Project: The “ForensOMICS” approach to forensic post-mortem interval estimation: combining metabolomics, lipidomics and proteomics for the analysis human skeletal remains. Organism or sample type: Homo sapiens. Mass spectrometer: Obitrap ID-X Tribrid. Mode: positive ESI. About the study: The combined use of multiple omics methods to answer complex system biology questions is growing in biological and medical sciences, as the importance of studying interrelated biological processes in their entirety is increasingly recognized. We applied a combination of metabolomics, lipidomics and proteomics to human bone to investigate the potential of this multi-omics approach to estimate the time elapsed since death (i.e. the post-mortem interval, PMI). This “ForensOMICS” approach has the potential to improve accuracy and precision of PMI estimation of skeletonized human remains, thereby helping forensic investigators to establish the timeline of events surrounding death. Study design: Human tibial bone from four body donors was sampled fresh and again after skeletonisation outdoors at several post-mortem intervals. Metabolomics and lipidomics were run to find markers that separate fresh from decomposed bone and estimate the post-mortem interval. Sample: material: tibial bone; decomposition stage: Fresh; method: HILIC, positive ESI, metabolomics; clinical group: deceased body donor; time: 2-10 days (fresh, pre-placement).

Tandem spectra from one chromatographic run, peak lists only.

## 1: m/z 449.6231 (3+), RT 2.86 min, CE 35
MZ:
133.0850,155.0979,170.5780,173.4600,235.1033,344.2266,638.0585,742.1639,755.1799,1348.6411
int:
22.0,10.2,10.6,100.0,11.4,10.8,11.9,11.6,11.2,12.8

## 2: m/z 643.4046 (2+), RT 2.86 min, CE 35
MZ:
133.0852,173.4537,173.4645,177.1113,199.1242,221.1373,309.1899,353.2154,634.8894,1004.6159
int:
100.0,12.1,31.2,44.7,16.9,18.1,8.9,9.4,8.6,11.2

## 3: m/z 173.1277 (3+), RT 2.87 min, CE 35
MZ:
72.0803,114.0907,114.1718,150.0854,196.5281,210.2325,223.0121,265.9735,285.2086,515.4872
int:
24.6,100.0,12.4,14.6,12.6,13.7,15.1,14.0,12.6,13.4

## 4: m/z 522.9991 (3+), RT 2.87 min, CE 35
MZ:
133.0852,155.0982,173.4587,177.1112,199.1243,221.1374,243.1501,265.1632,309.1898,679.4101
int:
100.0,9.4,20.6,54.8,20.4,34.7,7.8,7.0,8.6,6.6

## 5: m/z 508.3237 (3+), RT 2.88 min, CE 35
MZ:
133.0852,134.0885,155.0980,173.4569,177.1112,199.1243,221.1373,221.6389,243.1504,265.1637
int:
100.0,10.9,12.8,10.1,58.9,20.0,35.6,10.5,10.9,13.0

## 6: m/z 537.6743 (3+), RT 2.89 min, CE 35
MZ:
173.4592,177.1112,199.1244,221.1376,221.6390,243.1505,265.1637,309.1893,679.4128,696.4380
int:
100.0,64.4,29.2,55.9,18.2,28.2,12.8,19.9,15.5,15.3

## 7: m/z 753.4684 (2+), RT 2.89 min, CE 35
MZ:
133.0852,147.3456,147.3548,147.3646,147.3730,173.4566,173.4639,177.1114,715.8622,1102.3593
int:
100.0,28.5,35.0,43.8,34.1,28.0,31.0,28.3,29.0,28.1

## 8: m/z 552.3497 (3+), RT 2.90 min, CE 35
MZ:
173.4584,173.4669,177.1112,199.6266,221.1374,243.1504,283.1757,408.2971,756.2043,1006.0300
int:
100.0,20.9,71.8,13.0,32.3,13.6,12.5,13.7,12.6,15.2

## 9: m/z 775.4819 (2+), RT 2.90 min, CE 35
MZ:
133.0852,173.4563,173.4655,177.1114,199.1246,221.1376,243.1504,353.2159,775.4803,960.5883
int:
100.0,22.6,18.2,51.4,18.2,30.7,13.2,10.5,16.0,10.6

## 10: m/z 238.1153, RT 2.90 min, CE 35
MZ:
54.9206,65.0191,80.9349,96.9091,197.0525,214.7959,238.1150
int:
19.4,17.3,20.2,16.7,18.1,18.6,100.0

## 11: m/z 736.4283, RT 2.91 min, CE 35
MZ:
89.0591,104.9684,181.7833,245.8504,734.4949
int:
38.2,51.1,73.0,84.9,100.0

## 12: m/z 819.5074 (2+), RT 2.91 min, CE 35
MZ:
173.4586,173.4678,315.2686,399.8278,424.4320,735.0164,886.3646,1241.9930,1485.8092,1565.2937
int:
100.0,16.4,8.7,8.6,9.8,11.6,8.6,9.8,11.3,10.0

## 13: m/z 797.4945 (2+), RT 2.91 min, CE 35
MZ:
133.0851,173.4575,173.4667,177.1112,221.1371,411.1500,737.9156,927.2264,1435.3073,1503.8372
int:
85.0,100.0,35.8,25.1,23.8,15.0,14.8,15.7,17.2,18.6

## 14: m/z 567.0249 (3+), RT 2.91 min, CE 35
MZ:
147.3373,147.3475,147.3560,147.3651,147.3741,173.4591,177.1114,207.6375,221.1373,309.1892
int:
21.8,18.8,26.8,26.2,19.3,25.2,100.0,21.3,52.0,21.3

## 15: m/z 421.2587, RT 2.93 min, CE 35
MZ:
133.0849,297.0944
int:
100.0,79.5

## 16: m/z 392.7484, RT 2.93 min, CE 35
MZ:
107.9298,117.9597,124.0756,134.1080,216.2018,283.7990
int:
81.3,88.6,100.0,94.9,84.7,96.6

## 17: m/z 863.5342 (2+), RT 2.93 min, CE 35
MZ:
147.3561,173.4603,177.1113,199.1245,221.1372,863.5328,1136.6937,1269.7738,1445.8901,1669.9661
int:
27.5,19.3,100.0,24.5,65.1,21.6,20.2,17.6,17.7,20.9

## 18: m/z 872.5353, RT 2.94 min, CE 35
MZ:
133.0851,157.8967,172.8181,188.8120,191.9162,295.1956,296.0489,490.4533,740.4389,757.4814
int:
100.0,81.7,71.5,62.4,63.6,90.3,93.8,90.9,84.5,87.4

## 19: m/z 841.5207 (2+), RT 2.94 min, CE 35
MZ:
173.4592,177.1113,221.1375,221.3560,654.0521,833.5099,904.5176,978.4335,1096.4790,1614.3389
int:
100.0,26.4,13.8,7.5,9.0,8.7,8.1,7.7,8.3,8.6

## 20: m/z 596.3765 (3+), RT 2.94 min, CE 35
MZ:
173.4583,173.4676,177.1113,199.1246,207.6377,221.1375,229.6505,243.1505,265.1635,353.2157
int:
92.8,15.6,100.0,31.6,16.6,58.7,14.6,26.8,24.4,18.4

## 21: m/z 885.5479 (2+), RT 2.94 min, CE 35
MZ:
173.4545,173.4637,177.1115,221.1377,582.7232,624.6065,855.5144,885.5433,1016.3528,1713.9865
int:
21.2,100.0,76.8,36.2,14.4,14.3,14.0,13.7,17.9,23.9

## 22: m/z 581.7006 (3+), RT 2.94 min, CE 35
MZ:
147.3509,147.3595,147.3675,173.4618,177.1115,199.1245,221.1375,243.1501,265.1637,309.1895
int:
23.1,39.1,21.6,37.4,100.0,51.0,71.8,23.6,22.6,21.9

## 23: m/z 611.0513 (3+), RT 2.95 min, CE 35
MZ:
173.4627,175.0953,177.1112,199.1241,221.1373,229.6512,243.1503,251.6641,265.1635,397.2424
int:
21.3,15.7,100.0,33.4,56.4,18.7,28.3,20.1,31.8,16.9

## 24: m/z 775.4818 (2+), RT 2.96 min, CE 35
MZ:
133.0852,173.4584,175.0954,177.1115,221.1372,766.9655,767.4633,775.4843,1092.6746,1180.7250
int:
100.0,16.5,11.6,36.2,30.5,10.9,10.9,25.2,13.2,15.1

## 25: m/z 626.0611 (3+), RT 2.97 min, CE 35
MZ:
173.4572,173.4666,177.1113,199.1241,221.1375,243.1497,251.6641,265.1629,283.1731,353.2161
int:
71.1,26.9,100.0,26.5,61.4,16.7,20.7,18.8,15.7,20.5

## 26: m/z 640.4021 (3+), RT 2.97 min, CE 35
MZ:
173.4591,173.4681,177.1111,199.1240,221.1371,251.6641,309.1893,353.2157,623.5049,872.5353
int:
99.0,18.0,100.0,20.4,36.5,23.0,16.9,22.2,40.5,19.7

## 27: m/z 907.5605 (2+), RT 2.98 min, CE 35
MZ:
173.4613,177.1114,221.1375,243.1504,907.5574,1224.7521,1268.7760,1356.8275,1444.8741,1576.9602
int:
100.0,35.4,19.3,7.8,33.4,10.9,10.4,7.2,11.8,10.2

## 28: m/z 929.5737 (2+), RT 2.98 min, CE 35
MZ:
173.4538,173.4632,177.1112,199.1242,283.1744,309.1902,929.5745,1089.6077,1290.3206,1356.8168
int:
15.3,100.0,21.5,11.3,8.7,8.0,22.2,7.8,8.1,9.7

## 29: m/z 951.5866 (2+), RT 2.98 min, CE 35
MZ:
173.4621,174.1397,177.1116,189.0309,189.9273,200.5131,207.7433,699.7460,736.9451,871.6358
int:
100.0,43.0,60.9,41.9,48.2,47.1,51.2,54.2,53.5,54.2

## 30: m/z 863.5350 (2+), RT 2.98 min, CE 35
MZ:
173.4630,177.1113,221.1375,265.1632,353.2159,723.4567,855.5224,863.5364,1225.7576,1313.8160
int:
73.0,100.0,66.9,27.2,25.1,22.8,29.3,47.1,25.1,24.3

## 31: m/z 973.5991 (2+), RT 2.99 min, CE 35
MZ:
173.4630,247.3669,324.6084,527.1823,535.0196,750.7552,811.6458,823.7248,1111.5609,1380.7401
int:
100.0,79.9,68.8,69.8,69.4,66.9,64.7,69.5,91.7,87.1

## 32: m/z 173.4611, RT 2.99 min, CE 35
MZ:
52.2126,59.6392,63.5841,70.0648,97.6513,98.3973,101.4555,157.5880,173.4578
int:
8.9,9.9,13.9,11.7,10.7,9.5,11.5,13.4,100.0

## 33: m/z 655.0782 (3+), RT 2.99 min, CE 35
MZ:
173.4624,177.1113,199.1243,221.1374,229.6507,265.1630,309.1893,353.2178,842.0146,855.5204
int:
100.0,52.3,13.9,37.0,10.9,10.0,12.9,9.3,9.5,9.5

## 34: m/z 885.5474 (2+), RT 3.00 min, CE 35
MZ:
147.3425,147.3512,147.3599,147.3684,147.3771,173.4633,177.1115,221.1371,887.7130,1141.2156
int:
75.9,74.5,100.0,74.9,78.4,89.5,91.5,70.5,75.0,69.2

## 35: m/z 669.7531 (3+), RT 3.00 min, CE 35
MZ:
173.4569,173.4657,177.1116,199.1243,221.1377,241.1288,258.0504,419.4096,718.7244,921.5582
int:
26.9,34.9,100.0,25.0,48.8,16.5,15.8,19.8,22.8,16.5

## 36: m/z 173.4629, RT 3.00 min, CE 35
MZ:
70.0648,74.3309,98.4410,118.9607,134.6154,156.9581,164.7419,167.4365
int:
98.0,100.0,89.1,78.0,94.9,91.5,95.7,76.9

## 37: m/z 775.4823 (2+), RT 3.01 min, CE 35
MZ:
133.0852,173.4621,177.1111,195.9352,221.1371,355.0690,371.0998,674.1071,713.1321,775.4872
int:
42.1,100.0,23.4,7.7,12.0,8.6,8.8,8.8,9.0,9.9

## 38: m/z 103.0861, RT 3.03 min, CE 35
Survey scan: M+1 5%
MZ:
86.0596
int:
100.0

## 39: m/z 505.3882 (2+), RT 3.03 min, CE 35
MZ:
133.0852,173.4626,177.1114,221.1364,323.0599,362.2220,489.2891,498.8018,564.3600,783.2699
int:
61.5,100.0,18.6,9.3,10.4,13.9,13.8,9.8,10.8,10.8

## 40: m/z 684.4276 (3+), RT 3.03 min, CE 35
MZ:
173.4616,177.1111,221.1373,359.0267,429.0867,667.5334,781.9188,1048.6511,1915.6823,1915.9470
int:
38.1,63.9,55.0,29.9,40.1,100.0,23.4,28.0,29.4,30.5

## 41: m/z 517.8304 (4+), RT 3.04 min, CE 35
MZ:
173.4592,177.1119,194.4225,351.5661,581.4362,892.1254,937.2667,1117.5135,1128.6510,1204.6650
int:
100.0,23.0,16.4,18.1,18.5,21.3,21.0,16.4,21.2,18.1

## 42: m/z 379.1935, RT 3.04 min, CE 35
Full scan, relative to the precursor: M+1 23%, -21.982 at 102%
MZ:
63.8949,67.9281,108.8579,252.7167,379.1934
int:
4.5,5.0,5.6,5.3,100.0

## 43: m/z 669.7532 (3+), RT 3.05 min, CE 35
MZ:
173.4520,173.4633,177.1114,199.1242,221.1376,243.1500,265.1631,485.3648,505.1733,1895.3026
int:
19.8,100.0,44.0,22.1,46.0,16.3,14.4,14.9,14.5,14.2

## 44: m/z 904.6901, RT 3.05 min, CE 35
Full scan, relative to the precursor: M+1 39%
MZ:
130.1592,133.0853,177.1112,190.0577,212.1402,217.8273,374.4450,606.5485,648.2242,857.8754
int:
46.1,90.0,57.3,57.4,56.3,77.4,59.0,100.0,59.6,70.0

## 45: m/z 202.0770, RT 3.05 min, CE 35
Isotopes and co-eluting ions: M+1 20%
MZ:
78.9148,114.9321,157.0872,202.0768
int:
3.2,3.1,3.1,100.0

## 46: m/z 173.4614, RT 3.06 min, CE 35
MZ:
53.8925,62.9218,70.0644,89.8705,119.9259,171.7975
int:
89.0,100.0,87.4,94.8,87.1,83.7

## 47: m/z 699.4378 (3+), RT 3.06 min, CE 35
MZ:
173.4563,173.4659,177.1112,275.2181,341.0461,503.1488,1018.3232,1080.3503,1265.3646,1961.8973
int:
100.0,83.2,50.9,16.8,16.8,17.0,17.1,16.7,18.4,18.8

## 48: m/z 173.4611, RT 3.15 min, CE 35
MZ:
50.0501,68.0492,76.9028,84.0804,109.8629,122.8762,125.1201,140.9989
int:
75.4,90.7,82.1,98.2,75.9,99.5,100.0,88.9

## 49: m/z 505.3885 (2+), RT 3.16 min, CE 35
MZ:
133.0852,164.2615,173.4603,177.1113,199.1244,221.1376,362.2191,362.7236,436.9653,503.3049
int:
100.0,14.8,20.6,47.0,19.9,21.9,17.1,14.9,15.6,14.7

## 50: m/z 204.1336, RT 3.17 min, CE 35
MZ:
59.9299,84.0804,116.9510,118.9592,134.9617,180.9545,188.1056,204.1374
int:
30.0,45.2,100.0,19.4,31.1,38.4,29.4,85.8

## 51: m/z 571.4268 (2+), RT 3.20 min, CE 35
MZ:
133.0852,173.4615,177.1111,221.1374,354.7332,628.9020,724.4464,767.8076,1063.1178,1087.9352
int:
100.0,79.2,32.0,17.4,15.3,14.7,14.1,13.8,13.7,13.6

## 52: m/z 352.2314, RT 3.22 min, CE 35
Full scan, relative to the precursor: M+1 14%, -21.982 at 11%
MZ:
190.8488,213.8231,249.1927,292.1985,352.2310
int:
4.3,4.9,21.0,69.8,100.0

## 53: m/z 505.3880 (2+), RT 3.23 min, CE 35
MZ:
133.0851,173.4624,177.1114,221.1370,221.6391,346.5178,503.3042,548.3376,577.2271,591.3562
int:
82.8,100.0,35.0,23.9,15.1,14.3,13.7,15.3,14.4,20.6

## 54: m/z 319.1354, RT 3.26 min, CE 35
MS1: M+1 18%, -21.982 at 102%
MZ:
261.1296,319.1349
int:
13.4,100.0

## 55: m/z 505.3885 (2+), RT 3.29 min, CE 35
MZ:
133.0852,173.4576,177.1113,221.1377,362.2207,365.4325,455.4770,591.3552,817.7904,963.7399
int:
100.0,49.6,38.5,20.7,25.4,18.7,19.5,20.8,17.6,18.0

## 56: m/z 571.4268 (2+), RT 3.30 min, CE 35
MZ:
133.0851,173.4559,173.4654,177.1115,361.6913,373.1050,467.4062,645.2531,688.3422,958.6938
int:
100.0,84.7,97.5,43.5,27.1,31.3,31.5,28.6,30.4,31.9

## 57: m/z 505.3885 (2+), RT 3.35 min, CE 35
MZ:
133.0852,173.4612,177.1115,221.1370,341.3918,362.2210,496.8777,503.3038,635.3876,772.6091
int:
100.0,34.8,27.4,23.2,14.6,16.6,14.3,16.4,27.0,13.2

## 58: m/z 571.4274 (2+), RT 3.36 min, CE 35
MZ:
133.0852,134.0887,173.4574,177.1113,199.1237,221.1379,221.6389,372.2303,680.4143,949.7237
int:
100.0,18.7,52.1,52.8,17.6,44.4,24.6,18.0,18.3,17.6

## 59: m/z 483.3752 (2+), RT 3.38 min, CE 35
MZ:
133.0852,147.3430,147.3525,147.3616,147.3715,173.4578,177.1114,283.1745,433.7120,790.0706
int:
100.0,32.9,48.3,48.5,36.1,46.5,40.5,38.4,29.2,29.0

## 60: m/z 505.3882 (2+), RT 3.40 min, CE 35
MZ:
133.0852,173.4572,173.4660,177.1113,221.1369,243.1491,362.2220,547.3305,772.6143,841.6539
int:
100.0,29.5,24.9,51.0,29.0,17.2,36.5,24.4,19.8,18.2

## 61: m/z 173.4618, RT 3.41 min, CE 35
MZ:
50.1458,55.1249,69.5254,82.5175,91.7347,97.5300,173.4627
int:
29.6,34.5,31.5,30.6,31.9,36.5,100.0

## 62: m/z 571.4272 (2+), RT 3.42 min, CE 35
MZ:
133.0851,173.4565,173.4666,177.1112,355.2458,428.7591,546.9750,725.4405,905.6943,1107.3373
int:
100.0,75.6,56.0,33.4,13.7,15.3,14.5,13.8,20.8,14.5

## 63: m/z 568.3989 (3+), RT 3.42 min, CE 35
MZ:
147.3414,147.3493,147.3590,147.3681,147.3770,173.4614,177.1110,471.2492,551.4511,1568.2754
int:
44.1,38.4,62.8,52.1,37.3,83.6,65.7,37.5,100.0,39.7

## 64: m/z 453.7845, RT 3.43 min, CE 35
MZ:
75.9477,89.0592,100.1115,182.1535,209.1640,336.8029,435.3322
int:
43.5,74.1,100.0,55.3,71.5,45.2,70.4

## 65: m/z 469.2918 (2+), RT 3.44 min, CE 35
MZ:
133.0852,147.3472,147.3570,147.3666,155.0096,173.4598,177.1114,229.0464,469.2891,548.2351
int:
27.0,26.5,34.0,25.2,100.0,38.1,28.2,49.8,27.1,27.3

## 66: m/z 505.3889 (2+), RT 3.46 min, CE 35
MZ:
133.0851,173.4574,173.4685,177.1110,221.1372,362.2222,362.7245,418.4381,786.9519,858.4590
int:
100.0,80.2,20.1,47.7,24.6,35.1,19.1,16.8,17.8,19.0

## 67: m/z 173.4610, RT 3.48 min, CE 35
MZ:
51.9105,67.9891,106.1464,127.0786
int:
81.1,88.8,81.7,100.0

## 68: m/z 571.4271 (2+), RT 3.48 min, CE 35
MZ:
133.0852,173.4625,177.1115,221.1377,221.6372,293.7912,419.6429,540.7009,563.4141,1120.6727
int:
94.9,100.0,33.4,29.6,13.7,12.6,12.5,12.3,15.6,13.4

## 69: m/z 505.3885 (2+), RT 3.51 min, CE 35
MZ:
104.1064,133.0852,173.4612,173.4696,177.1111,199.1242,221.1376,346.6258,362.2213,503.3058
int:
18.5,72.0,100.0,16.5,42.4,20.0,26.0,15.3,46.8,20.3

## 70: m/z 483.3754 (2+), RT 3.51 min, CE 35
MZ:
133.0853,173.4629,177.1114,283.1736,360.9104,446.6707,451.7441,477.9446,489.7177,618.1823
int:
100.0,75.7,64.4,46.9,34.5,30.2,29.4,40.0,34.7,31.3

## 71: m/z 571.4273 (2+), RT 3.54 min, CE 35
MZ:
133.0851,173.4623,177.1114,221.1371,343.4083,388.7921,413.8693,536.5024,563.4124,602.9927
int:
52.0,100.0,24.5,10.3,6.7,6.8,8.3,6.9,11.0,6.8

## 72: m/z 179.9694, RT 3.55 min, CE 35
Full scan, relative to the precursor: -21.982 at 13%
MZ:
52.3399,53.3433,61.3228,64.4096,77.6173,109.0097,117.2598,121.0884,125.5282,173.4590
int:
11.0,11.3,12.1,11.2,11.0,11.3,12.5,13.4,12.5,100.0

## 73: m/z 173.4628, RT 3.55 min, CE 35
MZ:
68.9926,77.0434,109.0527,136.0019
int:
87.0,82.0,100.0,91.8

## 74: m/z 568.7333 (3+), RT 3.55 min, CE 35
MZ:
173.4633,177.1111,434.1401,439.8055,551.4518,563.9404,578.7999,763.5988,812.4950,836.7296
int:
100.0,51.1,27.9,26.3,39.5,23.4,23.7,32.9,24.5,24.8

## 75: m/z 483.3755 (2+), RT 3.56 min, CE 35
MZ:
133.0851,173.4625,177.1113,283.1743,318.1110,322.6788,340.2098,340.7106,480.1263,927.4783
int:
32.0,100.0,15.6,15.2,15.5,16.6,18.0,15.9,15.8,17.6

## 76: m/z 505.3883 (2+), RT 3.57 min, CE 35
MZ:
133.0851,173.4615,177.1115,184.0725,216.8822,230.3009,327.9997,338.3081,664.4318,927.1927
int:
35.1,100.0,12.0,15.1,16.5,13.3,12.5,12.5,12.7,12.0

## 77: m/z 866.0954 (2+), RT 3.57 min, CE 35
MZ:
147.3443,147.3528,147.3624,147.3703,147.3780,173.4599,414.9528,609.0889,866.0997,1411.9009
int:
70.9,74.7,58.3,74.1,66.5,100.0,54.7,62.3,64.8,55.7

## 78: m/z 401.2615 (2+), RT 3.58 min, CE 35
MZ:
89.0592,133.0853,157.1223,173.4554,173.4649,257.7182,268.5316,278.3130,430.4099,751.0215
int:
18.3,11.6,10.0,55.8,100.0,10.9,10.2,10.8,11.0,11.8

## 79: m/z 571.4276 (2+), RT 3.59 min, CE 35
MZ:
133.0853,173.4572,173.4666,177.1113,190.0664,230.2814,428.7615,450.2639,724.4373,842.6736
int:
56.1,100.0,34.0,21.4,8.0,9.1,11.3,9.8,11.7,10.2

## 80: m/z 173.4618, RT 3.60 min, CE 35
MZ:
62.8973,67.9010,114.0543,123.8327,126.8489,132.0351,132.9177,158.9319,166.9033
int:
42.8,43.3,100.0,50.9,47.3,52.1,46.4,43.1,55.6

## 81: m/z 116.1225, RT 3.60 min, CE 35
MZ:
58.0648,59.0726,84.0804
int:
100.0,62.8,4.6

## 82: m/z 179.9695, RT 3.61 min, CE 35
MZ:
56.6361,69.2702,82.0450,123.2832,147.3366,147.3465,147.3555,147.3661,147.3755,173.4602
int:
40.6,42.2,41.9,39.8,40.0,51.6,83.9,100.0,56.4,79.9

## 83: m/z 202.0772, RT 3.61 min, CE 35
MZ:
113.1383,137.1463,202.0768
int:
2.7,2.7,100.0

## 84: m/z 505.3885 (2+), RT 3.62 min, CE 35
MZ:
133.0852,173.4591,173.4680,177.1115,221.1369,258.2115,362.2224,488.7017,547.3291,569.2015
int:
69.5,100.0,20.3,30.1,13.4,12.3,27.3,12.4,14.6,16.5

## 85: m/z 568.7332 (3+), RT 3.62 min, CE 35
MZ:
173.3192,173.4575,177.1113,224.0569,281.8354,338.1782,350.6369,482.4000,551.4498,1670.9822
int:
27.4,90.8,70.3,27.0,26.8,32.9,28.2,30.3,100.0,36.1

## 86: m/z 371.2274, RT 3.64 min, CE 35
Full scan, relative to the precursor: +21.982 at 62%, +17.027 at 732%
MZ:
70.0647,81.9334,89.0591,133.0854,182.9876,232.1795,261.2094,272.7716
int:
55.1,48.1,100.0,48.0,47.9,53.9,56.7,59.0

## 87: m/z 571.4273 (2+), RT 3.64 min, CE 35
MZ:
133.0853,173.4549,173.4642,177.1112,221.1370,221.6393,389.6566,428.7626,483.8238,750.5267
int:
100.0,39.0,83.1,44.0,35.2,22.1,18.4,19.4,26.1,18.6

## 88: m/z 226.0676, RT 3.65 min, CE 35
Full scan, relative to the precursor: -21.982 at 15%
MZ:
56.0600,59.0194,80.9565,86.1027,129.8393,153.8747,163.9493,226.0679
int:
33.5,39.7,35.1,41.0,36.9,35.3,33.2,100.0

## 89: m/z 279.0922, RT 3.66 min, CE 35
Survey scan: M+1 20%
MZ:
72.0805,74.9729,103.0695,139.0859,140.0854,151.0856,173.9055,177.1482,208.1071,236.1020
int:
27.4,30.2,26.5,32.4,26.8,52.4,29.3,30.1,72.1,100.0

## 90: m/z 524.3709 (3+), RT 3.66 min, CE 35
MZ:
133.0855,173.4607,177.1112,184.0724,187.2108,260.8413,507.4238,524.3695,647.0365,966.5614
int:
10.7,82.1,7.2,100.0,4.7,4.8,22.3,39.1,5.6,6.0

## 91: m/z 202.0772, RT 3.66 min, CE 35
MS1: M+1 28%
MZ:
56.6960,56.8061,67.1271,70.2098,90.8102,109.3077,123.8186,139.5131,173.4601,202.0768
int:
3.0,3.6,2.9,2.8,2.9,3.0,3.0,3.1,6.1,100.0

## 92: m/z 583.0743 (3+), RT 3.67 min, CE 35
MZ:
173.4555,173.4651,319.0078,483.2751,732.7943,1044.5065,1136.7086,1202.9454,1530.6844,1588.1255
int:
83.2,100.0,22.5,22.4,23.4,22.6,23.8,21.9,24.5,31.3

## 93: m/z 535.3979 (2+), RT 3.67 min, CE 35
MZ:
133.0851,173.4635,177.1108,221.1365,360.3791,409.6978,471.7934,775.1470,775.5652,1001.4153
int:
50.9,100.0,13.6,15.9,13.8,17.4,20.1,16.6,21.0,16.0

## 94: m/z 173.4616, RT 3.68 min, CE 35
MZ:
53.0684,62.0575,90.0706,95.1328,106.0057,113.9369,165.9303
int:
81.6,100.0,89.1,78.6,88.7,96.7,97.7

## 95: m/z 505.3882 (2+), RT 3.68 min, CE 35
MZ:
133.0851,147.3412,147.3499,147.3596,147.3682,173.4591,177.1112,362.2228,503.3049,591.3571
int:
100.0,22.2,20.4,29.1,23.6,24.6,57.3,29.0,20.8,21.3

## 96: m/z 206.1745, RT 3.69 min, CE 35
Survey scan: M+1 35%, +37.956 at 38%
MZ:
55.9341,72.0804,81.9141,90.9711,102.0906,116.1063,134.1168,134.9604,177.9665,206.1742
int:
12.4,8.3,7.7,8.9,11.3,24.0,8.7,8.6,12.8,100.0

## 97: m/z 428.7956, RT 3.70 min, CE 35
MZ:
87.0303,117.0726,130.9886,228.0962,244.8765,249.2696,265.2846,313.9752
int:
86.8,90.5,87.7,92.2,83.4,87.8,86.6,100.0

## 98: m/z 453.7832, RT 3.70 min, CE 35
MZ:
114.0911,174.8194,180.0973,195.2505,226.1901,318.7920,321.2737,363.7895,435.3327,450.8756
int:
49.5,47.7,47.4,47.4,45.0,58.3,47.9,56.3,100.0,47.0

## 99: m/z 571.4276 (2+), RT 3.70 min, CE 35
MZ:
117.0907,133.0853,134.0887,173.4546,173.4636,177.1113,563.4189,679.8461,849.2908,852.3551
int:
14.3,74.8,15.4,18.4,100.0,41.8,17.6,13.6,15.9,14.1

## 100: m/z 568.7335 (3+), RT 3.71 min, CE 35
MZ:
165.9711,173.4590,177.1114,310.4824,363.7899,551.4492,852.4909,937.4308,1175.1166,1356.6034
int:
11.3,100.0,21.8,12.3,17.5,28.6,11.2,11.5,11.9,13.5
